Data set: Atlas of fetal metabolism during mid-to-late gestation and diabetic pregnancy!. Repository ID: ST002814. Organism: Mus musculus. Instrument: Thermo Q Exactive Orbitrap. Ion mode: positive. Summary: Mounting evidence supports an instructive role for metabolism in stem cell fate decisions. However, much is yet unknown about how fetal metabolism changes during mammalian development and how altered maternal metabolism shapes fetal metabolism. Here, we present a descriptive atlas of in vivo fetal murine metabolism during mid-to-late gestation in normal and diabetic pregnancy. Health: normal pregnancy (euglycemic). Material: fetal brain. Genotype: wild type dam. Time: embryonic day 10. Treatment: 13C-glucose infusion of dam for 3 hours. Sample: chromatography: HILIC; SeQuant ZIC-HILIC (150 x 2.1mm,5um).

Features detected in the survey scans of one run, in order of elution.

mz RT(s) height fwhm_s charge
423.181 893 5.6e3 46 -
238.898 893 5.4e3 88 -
376.891 893 5.0e3 32 -
227.200 893 4.7e3 28 -
104.059 893 4.6e3 53 -
212.051 897 2.0e4 35 -
277.966 897 5.9e3 60 -
536.163 897 5.1e3 67 -
212.114 904 2.2e4 39 -
225.020 904 6.0e3 178 -
242.906 904 5.9e3 35 -
277.094 907 6.3e3 195 -
103.087 914 5.5e3 35 -
120.102 914 5.5e3 78 -
131.081 914 5.5e3 35 -
112.076 918 5.9e3 263 -
316.283 918 5.8e3 49 -
167.047 918 5.4e3 28 -
213.123 922 5.5e3 46 -
206.943 922 5.0e3 39 -
209.068 925 2.2e4 229 -
145.108 925 1.4e4 35 -
199.990 925 8.3e3 250 -
432.885 925 7.5e3 212 -
232.190 925 5.7e3 60 -
212.014 929 2.2e4 25 -
124.041 932 1.1e4 28 -
454.868 932 5.9e3 159 -
219.988 936 4.9e3 32 -
299.948 936 4.7e3 39 -
331.001 939 4.9e3 46 -
287.221 939 4.7e3 18 -
212.179 943 2.3e4 35 -
200.200 943 5.3e3 38 -
106.972 943 5.1e3 76 -
331.943 950 8.4e3 202 -
314.048 950 4.7e3 66 -
104.082 953 1.1e4 59 -
124.004 953 6.2e3 197 -
252.048 953 6.1e3 128 -
335.156 953 5.8e3 60 -
138.066 953 5.5e3 42 -
128.082 953 5.4e3 111 -
130.097 953 5.4e3 42 -
232.190 953 5.3e3 38 -
251.054 953 5.1e3 63 -
219.970 953 4.3e3 45 -
212.139 957 2.0e4 14 -
312.999 957 7.4e3 256 -
142.051 957 6.7e3 233 -
189.148 957 5.5e3 68 -
155.070 957 5.3e3 21 -
118.091 957 4.9e3 89 -
353.205 957 4.7e3 17 -
149.059 960 6.2e3 253 -
299.257 960 6.2e3 165 -
447.345 960 4.7e3 20 -
199.014 960 4.7e3 31 -
176.128 960 4.7e3 24 -
450.009 963 6.2e3 138 -
118.120 963 5.3e3 38 -
275.977 963 5.2e3 59 -
220.177 963 5.2e3 21 -
131.081 963 4.7e3 42 -
213.111 967 4.4e3 45 -
233.967 970 1.0e4 173 -
355.944 970 5.7e3 146 -
260.997 974 8.5e3 187 -
378.899 977 8.5e3 180 -
373.944 977 5.6e3 73 -
267.976 977 5.3e3 70 -
167.046 977 5.3e3 68 -
253.966 981 7.8e3 239 -
123.007 981 6.7e3 256 -
197.153 981 5.9e3 92 -
240.997 981 5.3e3 163 -
245.019 984 9.2e3 176 -
216.047 984 6.0e3 124 -
353.925 984 5.7e3 68 -
152.070 984 4.9e3 27 -
120.102 984 4.8e3 20 -
212.179 987 3.1e4 41 -
203.993 987 8.3e3 180 -
213.123 987 5.0e3 41 -
218.101 987 3.9e3 34 -
258.119 991 2.3e4 48 -
251.977 991 1.6e4 194 -
269.003 991 8.0e3 134 -
403.936 991 7.7e3 152 -
271.089 991 5.7e3 99 -
212.010 994 3.4e4 21 -
198.000 994 3.3e4 198 -
297.959 994 2.6e4 211 -
212.074 994 1.9e4 55 -
174.000 994 1.5e4 197 -
346.980 994 1.5e4 170 -
337.940 994 6.9e3 131 -
144.043 994 6.4e3 148 -
257.967 994 5.8e3 97 -
212.052 998 1.6e4 55 -
247.982 998 1.5e4 176 -
274.943 998 1.2e4 183 -
300.922 998 1.0e4 155 -
212.122 998 9.2e3 141 -
277.957 998 7.5e3 149 -
256.982 998 6.4e3 149 -
281.969 998 5.4e3 113 -
176.128 998 5.0e3 44 -
251.054 998 4.9e3 89 -
136.946 998 4.9e3 89 -
214.179 998 4.7e3 27 -
299.948 998 4.4e3 34 -
137.980 998 4.2e3 20 -
197.016 1001 6.5e4 197 -
212.130 1001 4.0e4 62 -
274.993 1001 2.2e4 187 -
191.127 1001 1.4e4 385 -
375.936 1001 9.8e3 242 -
239.963 1001 9.5e3 269 -
180.002 1001 8.3e3 145 -
325.959 1001 7.4e3 183 -
187.144 1001 5.8e3 127 -
245.149 1001 5.4e3 31 -
226.107 1001 5.2e3 99 -
174.013 1001 5.1e3 44 -
254.063 1001 5.0e3 51 -
138.066 1001 4.9e3 20 -
250.993 1005 2.0e4 191 -
190.143 1008 9.0e3 242 -
259.962 1008 7.8e3 226 -
175.989 1008 7.4e3 208 -
96.957 1011 1.0e4 273 -
196.966 1011 9.5e3 162 -
199.979 1011 6.6e3 148 -
222.946 1011 6.5e3 141 -
304.935 1011 5.0e3 44 -
137.983 1015 3.6e4 289 -
351.936 1015 1.8e4 169 -
124.041 1015 1.0e4 51 -
376.890 1015 6.2e3 103 -
314.048 1015 5.6e3 78 -
212.059 1018 4.8e4 45 -
122.006 1018 4.7e4 293 -
212.114 1018 1.3e4 38 -
211.169 1018 5.7e3 124 -
155.990 1018 4.9e3 31 -
199.995 1022 2.3e4 169 -
340.028 1022 8.7e3 263 -
223.985 1022 8.1e3 259 -
377.925 1022 7.9e3 246 -
156.002 1022 7.9e3 151 -
294.055 1022 7.4e3 127 -
153.127 1022 7.0e3 273 -
223.979 1022 5.5e3 17 -
213.184 1022 5.1e3 48 -
161.050 1022 4.9e3 44 -
273.959 1025 3.9e4 190 -
219.982 1025 3.6e4 211 -
173.016 1025 1.5e4 176 -
374.902 1025 1.4e4 176 -
162.070 1025 7.6e3 186 -
177.148 1025 4.7e3 37 -
437.897 1025 4.6e3 34 -
137.025 1025 4.4e3 31 -
212.176 1028 4.2e4 95 -
120.023 1028 1.1e4 176 -
143.070 1028 6.3e3 68 -
135.080 1028 4.9e3 92 -
164.136 1028 4.3e3 31 -
119.039 1031 8.2e4 204 -
212.128 1031 4.5e4 58 -
212.136 1031 1.6e4 95 -
418.891 1031 1.0e4 187 -
212.053 1035 1.3e4 55 -
138.066 1035 5.6e3 34 -
143.039 1038 1.3e5 256 -
195.982 1038 3.0e4 165 -
178.968 1038 1.3e4 119 -
282.972 1038 7.4e3 194 -
232.117 1038 4.8e3 48 -
212.014 1042 4.4e4 54 -
212.179 1042 3.4e4 27 -
340.914 1042 1.8e4 158 -
215.973 1042 1.3e4 165 -
356.004 1042 8.4e3 162 -
384.904 1042 6.6e3 106 -
175.107 1042 5.5e3 72 -
188.164 1042 4.5e3 21 -
139.075 1046 6.0e3 75 -
88.058 1046 5.7e3 85 -
258.928 1046 5.6e3 24 -
378.873 1046 5.5e3 27 -
212.063 1049 3.0e4 34 -
124.041 1049 8.4e3 34 -
261.945 1049 6.9e3 225 -
219.988 1049 5.5e3 85 -
217.081 1049 5.3e3 24 -
137.071 1049 4.4e3 24 -
296.925 1052 2.4e4 137 -
198.961 1052 1.3e4 78 -
212.048 1052 9.8e3 34 -
102.013 1052 7.5e3 162 -
321.911 1052 6.2e3 58 -
202.917 1052 6.0e3 151 -
376.016 1052 5.8e3 24 -
220.919 1052 5.4e3 41 -
262.906 1052 5.0e3 24 -
218.948 1056 3.2e4 71 -
203.955 1056 3.1e4 218 -
406.886 1056 1.3e4 31 -
306.927 1056 9.9e3 51 -
161.998 1056 7.7e3 204 -
218.895 1056 7.5e3 194 -
198.112 1056 6.7e3 24 -
214.938 1056 6.2e3 20 -
195.977 1056 5.6e3 68 -
120.972 1059 6.0e4 215 1
162.929 1059 3.3e4 137 -
136.949 1059 1.8e4 130 -
362.896 1059 1.7e4 41 -
145.018 1059 1.4e4 140 -
126.052 1059 1.3e4 89 -
231.116 1059 1.3e4 537 -
262.937 1059 1.2e4 44 -
163.029 1059 1.2e4 116 -
264.933 1059 1.2e4 31 -
202.068 1059 1.2e4 215 -
215.076 1059 7.9e3 270 -
238.898 1059 7.1e3 31 -
224.940 1059 6.3e3 27 -
200.950 1059 6.1e3 48 -
300.909 1059 6.0e3 20 -
278.927 1059 5.7e3 48 -
186.944 1062 1.1e5 44 1
202.921 1062 7.6e4 38 -
164.930 1062 7.5e4 48 -
182.023 1062 2.6e4 203 -
328.909 1062 1.2e4 31 -
244.902 1062 1.1e4 37 -
260.911 1062 9.4e3 61 -
284.919 1062 8.9e3 38 -
310.911 1062 8.1e3 34 -
236.112 1062 7.1e3 297 -
328.883 1062 6.8e3 24 -
252.024 1062 6.4e3 13 -
284.926 1062 5.9e3 24 -
176.128 1062 5.3e3 13 -
240.170 1062 5.0e3 20 -
137.081 1062 4.9e3 62 -
226.936 1066 9.3e4 27 1
292.907 1066 6.4e4 21 -
166.046 1066 4.8e4 214 1
268.892 1066 4.8e4 31 -
186.911 1066 3.3e4 27 -
226.904 1066 3.1e4 21 -
308.885 1066 2.5e4 21 -
204.922 1066 1.4e4 24 -
402.014 1066 1.3e4 17 -
121.019 1066 1.0e4 120 -
294.905 1066 1.0e4 17 -
270.893 1066 9.5e3 14 -
424.022 1066 8.7e3 27 -
306.901 1066 7.4e3 17 -
248.911 1066 7.1e3 13 -
125.096 1066 5.3e3 58 -
358.879 1069 4.3e4 17 -
398.871 1069 3.4e4 21 -
464.843 1069 3.1e4 17 -
266.896 1069 2.2e4 17 -
374.856 1069 1.9e4 17 -
414.848 1069 1.3e4 14 -
570.807 1069 1.2e4 14 -
202.155 1069 1.0e4 48 -
440.877 1069 9.3e3 21 -
312.891 1069 8.6e3 17 -
546.791 1069 8.4e3 14 -
162.045 1069 7.7e3 99 -
158.172 1069 6.7e3 27 -
334.873 1069 6.3e3 14 -
232.190 1069 4.8e3 75 -
444.849 1073 1.4e4 24 -
208.154 1073 7.8e3 300 -
101.060 1076 9.0e3 297 -
142.005 1079 2.8e4 119 -
157.122 1086 1.7e4 565 -
128.913 1090 1.9e5 19 -
957.783 1090 3.1e4 29 -
228.950 1090 3.1e4 46 -
405.198 1090 2.5e4 47 -
70.315 1090 2.5e4 10 -
184.961 1090 2.0e4 87 -
128.992 1093 2.3e5 33 -
169.003 1093 1.1e5 33 -
168.923 1093 9.7e4 29 -
168.885 1093 9.2e4 26 -
612.836 1093 6.7e4 22 -
261.120 1093 4.5e4 303 -
166.974 1093 4.3e4 36 -
296.050 1093 4.3e4 36 -
275.028 1093 3.5e4 29 -
917.763 1093 3.1e4 23 -
938.274 1093 2.4e4 16 -
88.978 1093 2.2e4 9 -
215.076 1093 1.5e4 16 -
165.012 1093 1.4e4 77 -
128.944 1096 1.7e5 22 -
168.969 1096 1.6e5 29 -
128.964 1096 1.4e5 19 -
79.022 1096 1.3e5 16 -
853.791 1096 1.1e5 29 -
168.931 1096 7.9e4 19 -
128.942 1096 7.8e4 26 -
168.962 1096 7.0e4 19 -
168.936 1096 6.9e4 33 -
234.955 1096 6.7e4 29 -
864.781 1096 6.3e4 19 -
268.892 1096 5.0e4 29 -
292.907 1096 5.0e4 43 -
948.763 1096 4.4e4 26 -
675.337 1096 4.4e4 26 -
665.817 1096 4.2e4 19 -
250.932 1096 4.2e4 36 -
234.893 1096 4.1e4 22 -
296.970 1096 3.9e4 19 -
312.906 1096 3.7e4 29 -
77.204 1096 3.6e4 13 -
475.872 1096 3.6e4 22 -
378.878 1096 3.3e4 26 -
216.066 1096 3.1e4 60 -
133.086 1096 3.1e4 690 -
549.364 1096 3.0e4 16 -
623.826 1096 3.0e4 26 -
466.854 1096 2.9e4 20 -
226.904 1096 2.5e4 26 -
462.144 1096 2.1e4 29 -
177.946 1096 2.1e4 22 -
362.022 1096 2.0e4 26 -
812.301 1096 1.9e4 19 -
106.984 1096 1.8e4 19 -
235.168 1096 1.3e4 408 -
663.845 1099 2.7e5 19 1
486.837 1099 2.5e5 23 -
105.042 1099 2.5e5 29 -
590.854 1099 2.4e5 19 1
968.774 1099 2.3e5 26 1
552.809 1099 2.3e5 23 -
705.836 1099 2.3e5 19 1
822.791 1099 2.3e5 26 1
530.827 1099 2.2e5 23 -
147.998 1099 2.2e5 29 -
758.818 1099 2.1e5 19 1
211.951 1099 2.1e5 23 -
862.809 1099 1.9e5 23 1
643.836 1099 1.8e5 19 -
906.773 1099 1.8e5 23 1
601.845 1099 1.8e5 19 -
685.827 1099 1.8e5 19 -
946.792 1099 1.7e5 19 1
698.791 1099 1.7e5 23 -
842.801 1099 1.4e5 29 1
727.818 1099 1.3e5 26 -
747.827 1099 1.3e5 26 1
314.901 1099 1.0e5 23 -
256.058 1099 1.0e5 40 -
789.818 1099 1.0e5 22 -
212.032 1099 9.8e4 29 -
537.872 1099 9.8e4 16 -
104.008 1099 7.5e4 26 -
140.971 1099 7.2e4 94 -
70.316 1099 6.8e4 20 -
831.809 1099 6.8e4 26 -
873.800 1099 6.7e4 19 -
937.773 1099 6.5e4 29 -
484.893 1099 6.5e4 36 -
720.772 1099 6.2e4 23 -
622.356 1099 6.1e4 19 2
915.791 1099 6.0e4 22 -
528.854 1099 5.7e4 19 -
759.320 1099 5.4e4 26 2
124.097 1099 5.4e4 508 -
79.647 1099 5.4e4 16 -
844.772 1099 5.3e4 19 -
581.835 1099 5.3e4 19 -
928.754 1099 5.2e4 19 -
696.817 1099 5.1e4 33 -
791.791 1099 4.9e4 16 -
979.764 1099 4.9e4 33 -
251.943 1099 4.7e4 16 -
801.309 1099 4.6e4 29 -
717.329 1099 4.4e4 22 -
843.302 1099 4.3e4 19 2
539.845 1099 4.1e4 19 -
706.338 1099 4.0e4 19 2
633.346 1099 4.0e4 23 -
217.179 1099 3.6e4 473 -
379.915 1099 3.6e4 23 -
354.894 1099 3.5e4 23 -
463.897 1099 3.4e4 13 -
749.800 1099 3.4e4 19 -
84.963 1099 3.4e4 26 -
